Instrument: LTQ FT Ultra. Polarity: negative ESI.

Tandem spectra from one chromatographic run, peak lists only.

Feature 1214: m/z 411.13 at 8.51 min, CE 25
Vs 70-100%: 369.07 395.08

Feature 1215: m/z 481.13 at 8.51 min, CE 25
Vs 70-100%: 437.08

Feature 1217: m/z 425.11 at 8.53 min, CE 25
Vs 70-100%: 381.05 407.00

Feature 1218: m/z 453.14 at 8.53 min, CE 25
Vs 70-100%: 411.12 437.04

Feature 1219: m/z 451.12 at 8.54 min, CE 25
Vs 70-100%: 407.07
S 30-70%: 433.09

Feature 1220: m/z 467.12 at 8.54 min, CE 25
Vs 70-100%: 423.10 449.09

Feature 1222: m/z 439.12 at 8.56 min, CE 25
Vs 70-100%: 395.11 421.02

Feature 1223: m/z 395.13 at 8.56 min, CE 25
Vs 70-100%: 351.03
S 30-70%: 377.06

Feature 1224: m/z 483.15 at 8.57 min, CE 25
Vs 70-100%: 439.02 465.07

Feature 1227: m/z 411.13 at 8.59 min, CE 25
Vs 70-100%: 367.10 393.02

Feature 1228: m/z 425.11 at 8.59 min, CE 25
Vs 70-100%: 383.14 409.01

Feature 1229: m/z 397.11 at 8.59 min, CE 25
Vs 70-100%: 355.03 381.06

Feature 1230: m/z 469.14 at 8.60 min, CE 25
Vs 70-100%: 425.11 451.08

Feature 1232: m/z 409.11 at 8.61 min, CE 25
Vs 70-100%: 365.06
S 30-70%: 391.00

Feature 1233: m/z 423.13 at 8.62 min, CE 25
Vs 70-100%: 379.13

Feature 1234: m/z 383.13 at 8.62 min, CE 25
Vs 70-100%: 339.05
S 30-70%: 365.01

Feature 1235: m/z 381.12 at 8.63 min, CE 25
Vs 70-100%: 337.06

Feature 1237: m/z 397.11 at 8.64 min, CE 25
Vs 70-100%: 353.03 379.03

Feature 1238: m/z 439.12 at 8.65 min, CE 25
Vs 70-100%: 397.12 423.00

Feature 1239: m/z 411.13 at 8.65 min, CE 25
Vs 70-100%: 369.11 395.04

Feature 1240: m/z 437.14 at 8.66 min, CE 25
Vs 70-100%: 393.11 419.06

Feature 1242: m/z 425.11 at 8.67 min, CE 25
Vs 70-100%: 381.03 407.06

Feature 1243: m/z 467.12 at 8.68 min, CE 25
Vs 70-100%: 423.12 449.03

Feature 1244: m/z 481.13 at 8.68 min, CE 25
Vs 70-100%: 437.06

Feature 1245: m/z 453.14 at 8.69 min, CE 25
Vs 70-100%: 411.13 437.07

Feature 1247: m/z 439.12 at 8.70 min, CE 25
Vs 70-100%: 395.14 421.03

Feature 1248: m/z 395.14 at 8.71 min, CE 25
Vs 70-100%: 351.05
S 30-70%: 377.03

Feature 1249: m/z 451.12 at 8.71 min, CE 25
Vs 70-100%: 407.03
S 30-70%: 433.09

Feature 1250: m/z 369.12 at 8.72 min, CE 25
Vs 70-100%: 325.11 351.01

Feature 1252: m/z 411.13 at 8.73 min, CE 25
Vs 70-100%: 367.03 393.08
